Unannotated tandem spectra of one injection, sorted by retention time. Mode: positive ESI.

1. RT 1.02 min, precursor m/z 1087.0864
#m/z  intensidade
924.0166  7
923.0138  30
922.2373  3
922.1371  4
922.0101  100
921.8130  3
914.5815  3
908.6877  3
798.1322  3
638.2556  3
275.0917  2
269.0881  3
258.1093  3
211.1126  3
167.0910  4
167.0450  3
166.0887  31
120.0862  3

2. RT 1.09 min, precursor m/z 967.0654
#m/z  intensidade
923.0099  20
922.1717  9
922.0093  100
921.1880  11
874.3825  12
740.1355  10
656.0349  14
614.3183  9
465.6781  10
464.1780  11
382.1835  9
361.1957  9
323.0422  10
316.1235  13
306.1171  10
284.1659  9
277.1131  8
84.0139  10

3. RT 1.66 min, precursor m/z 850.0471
#m/z  intensidade
809.1542  14
809.0060  18
808.0021  100
714.2612  13
702.8320  15
651.3336  14
579.9020  15
565.9658  13
529.1406  15
499.8538  16
440.9467  14
321.0979  14
297.1549  14
296.1142  12
249.0563  14
241.0903  14
227.0807  15
187.0699  13

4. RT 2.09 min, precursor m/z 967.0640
#m/z  intensidade
924.0381  17
923.9958  8
923.0189  36
922.0073  100
858.0657  9
799.0366  10
783.1415  9
741.1798  9
720.7042  7
711.1411  11
699.9895  8
663.9301  7
647.2210  7
599.9041  8
324.0435  7
306.0685  12
249.0584  10
203.0550  7

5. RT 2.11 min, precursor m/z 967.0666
#m/z  intensidade
938.4147  10
927.6553  11
923.0071  50
922.1555  13
922.0031  100
838.1347  12
791.9892  12
694.8869  12
690.8893  13
667.0121  13
652.1155  12
651.0703  13
564.9688  13
521.1736  16
440.0750  10
421.1100  12
405.1433  14
397.2004  12

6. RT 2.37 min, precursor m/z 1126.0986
#m/z  intensidade
1006.9468  10
943.9824  10
921.9949  45
821.9728  8
718.8482  9
425.2564  15
207.1049  10
206.0987  29
205.0975  100
203.0549  13
189.0748  11
188.0723  71
173.0427  11
159.0904  24
146.0582  12
122.1101  13
106.0958  10
53.0777  12

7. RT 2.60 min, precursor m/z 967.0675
#m/z  intensidade
943.9825  10
936.6130  10
927.0680  9
923.0052  28
922.2202  9
922.0085  100
859.9768  10
852.8854  11
838.6987  10
742.9831  13
718.1237  10
713.7782  18
688.0184  10
636.9556  10
580.8265  9
529.4747  13
458.2867  9
130.1024  12

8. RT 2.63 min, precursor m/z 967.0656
#m/z  intensidade
925.0237  12
924.0244  11
924.0016  12
923.6597  10
923.0036  32
922.1351  11
922.0042  100
820.6289  12
794.0607  10
685.0967  12
650.5329  11
643.0710  10
595.0358  13
521.0468  10
468.1396  12
359.2605  14
249.0912  13
205.0882  10

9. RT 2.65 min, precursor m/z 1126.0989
#m/z  intensidade
1004.8732  5
944.9961  5
943.9801  5
935.1721  6
923.1565  4
922.0131  24
665.0526  5
227.0848  6
206.1043  18
205.0986  100
204.0675  5
203.0561  5
188.0718  50
159.1281  5
159.1015  5
143.0709  5
109.1372  6
98.9798  5

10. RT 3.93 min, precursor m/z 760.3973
#m/z  intensidade
760.4009  28
686.3659  31
685.3591  37
558.2978  40
499.2865  100
481.2737  23
471.2915  45
429.2544  32
401.2207  29
400.2149  42
386.2006  52
330.1883  25
300.1644  23
269.1197  23
262.1190  43
242.1478  29
159.0933  21
104.0583  25

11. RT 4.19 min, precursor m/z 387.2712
#m/z  intensidade
358.9025  8
326.1688  9
282.1122  9
259.1386  8
238.1304  11
215.1433  9
211.1189  21
206.1377  11
205.1324  100
199.1804  14
195.0208  9
187.1060  12
179.1224  14
178.1195  24
149.0294  14
103.0561  9
86.1084  8
84.0886  9

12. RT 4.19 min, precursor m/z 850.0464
#m/z  intensidade
809.0046  17
808.0002  100
684.3850  16
571.2940  21
547.2696  24
465.2579  17
402.2037  16
390.1758  16
389.1831  25
388.9752  17
303.1692  19
289.1841  16
240.0021  16
231.0932  16
229.1643  17
187.1217  16
102.0706  16
74.0135  16

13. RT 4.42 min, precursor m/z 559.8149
#m/z  intensidade
531.2537  96
480.2645  72
390.2270  49
385.1884  52
324.1329  51
276.1147  49
248.1251  49
233.1664  100
227.1735  91
215.1579  47
205.0901  57
203.1059  62
199.1863  51
159.0923  64
147.0816  72
145.1181  60
136.0809  65
120.0831  74

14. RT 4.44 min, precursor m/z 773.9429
#m/z  intensidade
516.2948  11
501.2794  4
500.2906  4
499.2940  11
498.2865  15
483.2764  6
482.2873  11
481.2800  29
480.3343  5
480.2767  100
475.2869  5
464.2577  4
463.2623  4
462.2670  20
355.2575  3
302.1493  11
255.0620  4
126.0275  7

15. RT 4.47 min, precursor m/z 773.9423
#m/z  intensidade
647.3396  9
614.8306  9
520.6787  8
516.2980  10
499.2883  18
498.2883  32
484.2834  8
482.2754  9
481.2774  41
480.2760  100
475.2973  8
463.2700  8
462.2681  15
302.1484  27
295.1674  13
255.0677  12
203.1313  8
120.0845  8

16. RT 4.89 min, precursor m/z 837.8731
#m/z  intensidade
836.0215  9
807.9884  7
752.2939  9
676.7966  7
657.3440  8
586.0984  7
554.2799  6
514.2443  11
497.2484  6
495.2867  7
400.1889  8
280.1349  20
279.1366  100
263.1346  7
234.1502  6
228.1303  7
219.0680  7
172.1157  7

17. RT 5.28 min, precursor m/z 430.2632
#m/z  intensidade
430.2620  100
371.2574  36
353.2424  49
313.2005  34
212.1131  37
201.0404  43
193.1323  42
189.1283  41
172.1105  34
167.1040  34
161.1404  38
134.0544  42
124.0883  36
111.0497  38
110.1111  34
109.1060  36
105.0766  35
96.0941  37

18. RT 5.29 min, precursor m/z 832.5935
#m/z  intensidade
563.4390  11
431.2719  26
430.2624  15
429.2573  100
425.3095  16
424.3044  61
408.2824  22
407.2793  63
391.2845  36
390.2692  23
389.2676  52
373.2720  37
371.2556  30
355.2577  25
354.2521  14
353.2472  41
335.2315  29
120.0911  12

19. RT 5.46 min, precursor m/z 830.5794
#m/z  intensidade
665.8164  11
660.3496  10
429.2582  100
425.1540  24
424.3050  11
408.2812  21
407.2792  66
389.3400  11
389.2653  36
372.2604  12
371.2613  17
353.2444  12
343.2589  11
312.1706  11
312.1214  11
224.8994  11
211.1473  12
86.1019  11

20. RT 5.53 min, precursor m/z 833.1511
#m/z  intensidade
819.5913  7
818.5813  18
817.5810  29
799.5619  8
441.2648  4
431.2747  14
430.2650  5
429.2617  22
427.3224  30
426.3212  100
424.3037  6
409.2922  5
392.2854  5
391.2848  10
374.2765  18
373.2733  78
356.2681  5
355.2628  25

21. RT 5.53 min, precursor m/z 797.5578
#m/z  intensidade
391.2857  6
389.2687  10
375.2798  7
374.2741  24
373.2718  100
373.2285  5
371.2585  6
356.2685  31
355.2651  78
354.2534  9
353.2452  7
338.2513  5
337.2535  13
325.2718  5
252.9710  5
169.0367  4
135.0850  5
85.0714  5

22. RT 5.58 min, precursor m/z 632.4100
#m/z  intensidade
466.2562  5
465.2499  18
447.2419  10
437.2655  7
431.2761  10
428.2659  7
420.2668  4
419.2681  7
410.7635  5
401.2448  4
391.2843  5
375.2817  5
374.2768  8
373.2746  38
357.2687  4
356.2665  25
355.2619  100
337.2491  6

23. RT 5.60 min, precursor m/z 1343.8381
#m/z  intensidade
1274.1232  3
1002.4159  3
937.5323  11
925.5668  3
876.8760  3
855.5127  4
842.5649  3
841.5656  22
840.6862  5
840.5686  48
839.7748  4
839.5616  100
710.8967  4
531.2642  3
529.2420  4
433.2789  3
432.2817  3
431.2747  6

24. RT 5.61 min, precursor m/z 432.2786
#m/z  intensidade
432.2759  100
416.9229  8
416.2615  8
414.3002  12
396.3410  8
391.1541  8
349.1780  7
291.2735  8
235.1703  7
226.0963  8
201.2010  8
178.1288  9
173.1264  7
165.1134  8
147.1244  7
145.1023  7
135.1254  8
113.0463  8

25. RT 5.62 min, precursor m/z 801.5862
#m/z  intensidade
550.2346  11
549.2372  10
391.2927  10
391.2131  13
374.2737  32
373.3323  11
373.2761  45
357.2713  23
356.2663  30
355.2620  100
337.2475  16
335.2311  9
283.1883  12
245.1226  9
227.1736  10
197.0162  9
131.0883  11
102.0646  14

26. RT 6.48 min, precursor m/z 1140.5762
#m/z  intensidade
875.9350  12
663.3073  12
542.3069  16
494.3361  20
480.2983  12
479.2893  30
478.7491  13
478.3794  13
478.2915  49
381.2747  13
357.3000  16
339.2863  13
338.2827  29
337.2719  100
334.2709  13
333.2178  12
303.3030  12
105.1173  13

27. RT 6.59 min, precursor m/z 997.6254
#m/z  intensidade
593.3347  3
543.3175  3
542.3186  18
522.3393  8
521.7875  3
521.3419  49
521.0032  3
520.3375  100
504.9110  3
502.3367  5
494.3334  4
485.3437  3
483.2408  5
436.3590  3
365.2533  3
184.0764  6
104.1414  4
104.1110  8

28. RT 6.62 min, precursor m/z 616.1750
#m/z  intensidade
616.1749  100
614.1838  9
558.1638  17
557.1628  41
555.1772  13
551.7979  13
528.3364  9
520.3616  8
515.4261  10
508.3741  10
445.2107  10
350.0775  8
235.1310  9
191.1814  9
185.1366  9
147.0786  9
124.0818  9
119.0565  11

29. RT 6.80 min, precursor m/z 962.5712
#m/z  intensidade
519.3243  12
518.3203  26
515.3176  4
497.3393  12
496.3392  29
476.2710  4
456.3052  6
455.2944  29
454.2919  100
437.2850  10
436.2775  30
393.2301  10
314.2767  8
313.2743  46
291.7553  4
198.0694  4
184.0774  7
104.1109  7

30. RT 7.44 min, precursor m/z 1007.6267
#m/z  intensidade
528.2914  6
527.3752  6
527.2908  16
526.3824  5
526.2866  33
525.3724  21
524.3701  43
505.3058  6
504.3052  12
484.3268  5
483.3274  30
482.3214  100
465.3201  5
464.3123  26
342.3091  7
341.3032  19
310.3038  7
184.0739  11

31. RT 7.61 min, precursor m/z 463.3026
#m/z  intensidade
463.3001  43
392.2835  16
312.3231  17
312.2481  11
294.3161  100
294.1407  13
287.2406  14
277.8849  13
271.0713  12
196.1190  11
165.0946  16
155.0157  13
146.0992  12
133.1034  11
132.9796  12
95.9890  13
89.0688  11
87.1063  11

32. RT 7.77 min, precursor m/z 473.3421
#m/z  intensidade
473.3434  100
435.4751  12
355.1953  12
289.2180  13
259.2059  12
257.2200  14
245.1943  12
215.0326  12
199.1509  18
194.1031  13
193.0494  15
189.1776  14
177.1274  15
173.1353  13
159.1180  13
147.1196  12
130.0889  11
95.0875  14

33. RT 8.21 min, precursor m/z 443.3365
#m/z  intensidade
443.3304  100
298.2478  11
234.1198  9
226.1590  10
203.1823  7
178.0598  8
173.1382  9
171.1157  9
165.0631  13
142.9472  12
140.0719  8
136.1220  9
136.0802  17
134.1118  8
124.9444  8
123.1279  10
95.0874  7
83.0529  8

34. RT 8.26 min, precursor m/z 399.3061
#m/z  intensidade
399.3073  100
347.2787  12
329.3176  12
311.2955  18
305.2656  12
302.2204  12
297.2947  12
296.2929  24
288.0257  12
283.2585  12
253.2051  13
242.1347  12
207.1828  12
184.0767  12
174.0561  15
151.0733  14
105.0725  12
95.0932  13

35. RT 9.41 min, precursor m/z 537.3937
#m/z  intensidade
537.3949  100
535.3272  9
444.1334  6
415.3982  6
406.9056  8
371.1885  6
303.7845  6
295.1471  7
282.2836  11
266.9338  6
235.2191  7
200.1170  6
167.0732  6
166.9345  7
146.0438  6
145.0247  6
135.0042  6
95.0913  6

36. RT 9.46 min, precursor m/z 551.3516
#m/z  intensidade
551.3568  92
549.3302  100
530.3396  48
462.2871  49
385.1779  48
378.1915  53
377.2565  52
269.9529  49
254.0980  47
253.0755  53
192.1088  57
185.0830  90
144.0927  59
135.0828  49
125.0978  72
115.9700  76
109.1028  53
92.0745  72

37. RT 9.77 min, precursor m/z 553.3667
#m/z  intensidade
551.6320  84
550.7236  14
550.6262  100
418.3401  15
399.0123  16
353.2725  22
295.1295  14
236.1311  45
234.1088  14
206.9337  15
190.1326  14
167.1501  16
164.1466  16
163.1228  15
145.0508  15
118.0348  14
109.0747  14
95.0893  14

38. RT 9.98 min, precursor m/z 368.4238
#m/z  intensidade
368.4254  100
349.3218  10
324.3315  17
320.2791  11
283.2584  9
272.1355  11
227.1405  13
227.0596  9
220.2198  11
191.1812  13
183.1770  11
179.0690  10
177.1696  13
145.1108  11
110.0276  14
99.0479  14
95.0951  15
95.0583  11

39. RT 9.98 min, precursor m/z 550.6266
#m/z  intensidade
550.6275  100
547.4215  16
504.2542  11
503.4019  17
495.2776  14
492.0535  11
413.2684  13
333.2502  12
299.3450  19
260.2211  10
183.0570  11
170.0849  11
158.1515  12
145.8228  10
144.1188  10
129.0705  12
104.1129  11
80.9524  11

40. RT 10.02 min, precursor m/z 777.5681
#m/z  intensidade
777.5660  100
505.3348  10
481.2659  12
450.3377  11
430.7955  11
371.1996  10
350.2594  11
315.2226  12
291.2156  10
285.8470  12
284.8161  11
265.1470  11
233.1677  10
184.8931  10
184.0740  29
140.0765  11
125.0154  12
117.0942  11

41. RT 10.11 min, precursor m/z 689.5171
#m/z  intensidade
689.5167  100
686.5438  9
686.4464  15
632.4316  13
595.5352  10
400.7183  10
381.1507  10
344.1705  13
317.0609  11
283.0614  11
273.0909  9
239.1684  11
239.1469  9
227.1288  11
223.0594  9
190.9039  9
170.1214  10
97.1061  10

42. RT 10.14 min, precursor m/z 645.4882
#m/z  intensidade
645.4885  100
642.4255  10
561.8781  10
497.0447  10
473.0942  11
461.2959  11
441.3811  13
347.2047  11
299.1458  9
289.2551  10
285.2101  11
269.2838  11
268.8110  9
263.1314  10
221.0052  10
193.0862  9
152.0963  10
119.0543  11

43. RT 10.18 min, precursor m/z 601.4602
#m/z  intensidade
601.4596  100
599.5091  11
599.3267  8
576.5175  7
515.7100  8
470.0031  7
433.3242  9
389.3082  7
293.1659  9
249.1818  7
218.1391  6
177.0981  8
165.1107  8
162.9189  6
149.1613  8
145.1083  7
131.0904  8
89.0630  6

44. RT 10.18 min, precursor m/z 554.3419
#m/z  intensidade
554.3417  62
552.6397  62
551.6315  100
550.6324  34
454.3033  35
407.4106  31
356.2749  42
355.2710  100
310.2598  47
281.2979  30
265.2733  33
245.1442  30
182.0659  33
172.0860  44
154.0692  77
118.0349  50
91.0663  29
67.0481  30

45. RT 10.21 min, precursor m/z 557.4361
#m/z  intensidade
557.4379  100
555.3899  7
555.3410  5
554.3521  7
515.3984  6
478.5093  5
460.1391  5
409.3101  5
377.2096  5
367.1433  5
331.1414  5
311.2574  8
310.2509  7
287.0917  5
228.9264  6
192.1856  5
189.0160  6
85.9672  6

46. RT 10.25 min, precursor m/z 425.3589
#m/z  intensidade
425.3588  100
423.2013  16
387.3615  10
387.3145  9
347.2230  9
335.3364  10
331.2610  9
324.3264  10
230.0618  11
209.1128  10
190.0999  9
182.0928  11
132.9839  11
125.0710  9
109.1080  10
106.0916  10
104.0521  9
95.0893  9

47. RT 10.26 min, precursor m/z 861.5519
#m/z  intensidade
693.3875  20
676.3560  20
675.3418  32
638.3066  21
637.2963  24
619.2814  23
582.2429  19
581.2487  40
563.2278  44
528.3036  19
527.2976  92
521.9131  17
472.2395  19
471.2392  100
416.1791  52
415.1751  57
302.2548  17
177.1193  18

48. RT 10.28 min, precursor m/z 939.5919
#m/z  intensidade
939.5923  100
750.4149  11
732.4168  13
731.3997  16
693.3483  17
584.3666  9
582.2358  12
581.2256  16
564.2217  8
530.3068  8
528.3009  12
472.2509  8
459.2483  10
415.1789  11
383.1707  9
360.8932  9
323.1776  8
284.8160  8

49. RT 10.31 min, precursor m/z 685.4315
#m/z  intensidade
685.4344  100
683.3433  15
542.3496  16
487.8118  16
459.4444  15
381.2045  15
364.2999  18
345.2071  16
328.0020  15
325.1569  17
320.1545  18
313.7315  15
309.1519  16
308.2071  18
227.2034  15
193.0436  16
135.1034  16
87.0509  18

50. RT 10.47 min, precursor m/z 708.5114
#m/z  intensidade
708.5086  9
705.3803  10
665.4634  11
664.5999  11
664.4571  55
663.4551  65
609.3922  14
608.3918  24
607.5139  9
607.3903  100
552.4058  13
552.3286  27
551.3278  82
496.2664  24
495.2593  43
371.0240  9
279.1321  9
97.0748  11

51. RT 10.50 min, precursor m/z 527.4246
#m/z  intensidade
527.4272  100
525.3571  13
525.3085  22
485.3519  12
481.5020  17
473.3841  12
460.7754  11
387.1975  15
357.1499  11
340.2323  14
317.2132  13
296.1418  12
267.1223  11
205.0341  11
150.0757  12
149.0305  14
138.9099  11
95.0952  12

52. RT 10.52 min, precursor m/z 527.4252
#m/z  intensidade
527.4279  100
525.2867  9
460.3737  10
411.3359  11
401.3705  10
396.0755  10
384.2494  11
290.9442  9
263.1569  10
258.2814  10
249.2570  10
225.1794  9
219.1354  9
195.1427  9
191.1701  11
147.0037  9
135.1242  9
118.1126  10

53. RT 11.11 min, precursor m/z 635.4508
#m/z  intensidade
635.4469  100
633.4391  40
587.4984  14
587.4524  16
523.4501  18
475.4411  13
465.2756  17
464.5127  13
429.2878  28
404.2119  16
391.2529  13
371.1736  19
351.1834  16
333.9407  14
328.3700  13
298.9605  13
283.1118  14
126.0602  13

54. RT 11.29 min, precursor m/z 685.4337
#m/z  intensidade
685.4337  100
683.4564  12
641.5700  17
637.5533  12
548.0784  12
434.7415  12
411.0467  13
405.2957  13
373.0870  13
357.0713  12
341.0103  14
317.1497  16
252.1122  14
226.0428  12
216.9229  19
202.8654  13
95.0934  12
87.0526  19

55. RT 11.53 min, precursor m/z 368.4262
#m/z  intensidade
368.4232  100
349.3159  12
346.9348  9
335.2897  12
325.3297  11
293.1393  9
242.2805  11
230.1497  10
225.0845  13
209.0758  11
198.9968  10
189.1668  11
184.8907  10
184.1941  11
133.1034  9
123.0477  9
95.0856  11
90.9812  11

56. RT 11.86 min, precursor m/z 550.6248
#m/z  intensidade
550.6256  100
503.1610  9
477.3057  9
447.3140  9
429.1344  10
413.2654  10
413.1158  10
389.4533  9
371.1728  9
359.2244  11
316.2045  9
281.0646  9
267.3169  9
206.0968  11
172.0895  11
155.0867  13
138.0699  9
95.0912  9

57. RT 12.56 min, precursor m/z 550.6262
#m/z  intensidade
550.6249  100
548.3792  12
523.4447  14
515.8907  15
503.3173  13
471.3445  14
465.2662  13
385.1815  14
353.0183  12
301.8506  14
271.0512  14
265.0274  12
256.0661  12
174.0141  11
163.0027  13
161.1327  13
158.1090  13
104.0116  14

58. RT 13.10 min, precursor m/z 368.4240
#m/z  intensidade
368.4235  100
325.3576  9
324.3333  20
282.2722  8
280.1588  9
273.1430  8
268.2732  10
259.0903  9
258.0642  10
255.1665  8
213.1172  9
207.1397  9
194.8707  10
165.1132  10
165.0800  9
149.1370  8
133.0917  9
112.0530  8

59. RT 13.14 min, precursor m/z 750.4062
#m/z  intensidade
712.4722  8
712.3822  27
711.3795  57
710.3768  73
709.3801  100
689.7139  7
639.5066  7
620.0271  6
524.8239  7
458.2186  6
418.0479  6
410.9414  6
386.9823  6
365.0899  6
337.2030  7
276.8782  6
226.9498  6
218.9180  6

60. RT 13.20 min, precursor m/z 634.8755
#m/z  intensidade
407.4874  11
374.1626  11
371.1560  10
362.9326  15
300.9675  10
298.8985  10
230.9826  11
226.9537  100
224.0179  11
196.0633  13
195.0903  10
166.1060  11
158.9670  41
150.0319  11
133.0918  10
124.9467  13
90.9811  17
61.0498  12

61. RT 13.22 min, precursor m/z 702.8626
#m/z  intensidade
519.0245  10
427.2385  10
364.9644  10
362.9236  19
316.7068  11
295.0001  14
294.9398  22
293.2172  10
287.7390  11
258.9722  10
242.9272  10
226.9539  64
216.9240  19
184.0733  100
158.9650  16
133.0894  10
90.9829  20
86.1037  10

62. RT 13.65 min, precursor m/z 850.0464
#m/z  intensidade
850.0465  17
825.1999  12
809.0029  13
808.1456  15
808.0862  12
807.9977  100
716.9133  14
690.0361  12
676.0457  12
663.6725  15
636.8788  13
633.8524  12
569.8303  13
468.8138  11
311.2012  12
266.9299  14
230.8943  12
191.9623  12

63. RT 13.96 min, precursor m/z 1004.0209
#m/z  intensidade
944.9816  13
943.9907  100
933.5474  24
922.0008  13
872.5831  16
842.8353  14
772.7110  16
752.6083  13
735.8518  13
717.7599  16
694.2881  17
676.9144  13
595.8491  17
499.5019  16
489.4283  17
483.3740  14
398.8889  14
343.2594  18

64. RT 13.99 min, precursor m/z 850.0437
#m/z  intensidade
817.0206  8
808.9932  27
808.3843  8
807.9966  100
807.8306  9
742.5802  9
672.6803  10
574.7953  10
570.7325  8
558.8984  11
529.0941  9
525.7798  10
519.8801  8
516.0256  9
504.8073  9
451.8784  10
318.9851  10
243.9938  9

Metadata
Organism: Mus musculus
Acquired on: maXis
Study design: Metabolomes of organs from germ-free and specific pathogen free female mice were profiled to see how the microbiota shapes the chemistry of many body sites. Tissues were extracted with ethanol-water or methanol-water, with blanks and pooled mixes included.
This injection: health: healthy; genotype: specific pathogen free; method: extraction ethanol-water (9:1); C18 positive ESI; extract: ethanol-water (9:1); sex: female
Project: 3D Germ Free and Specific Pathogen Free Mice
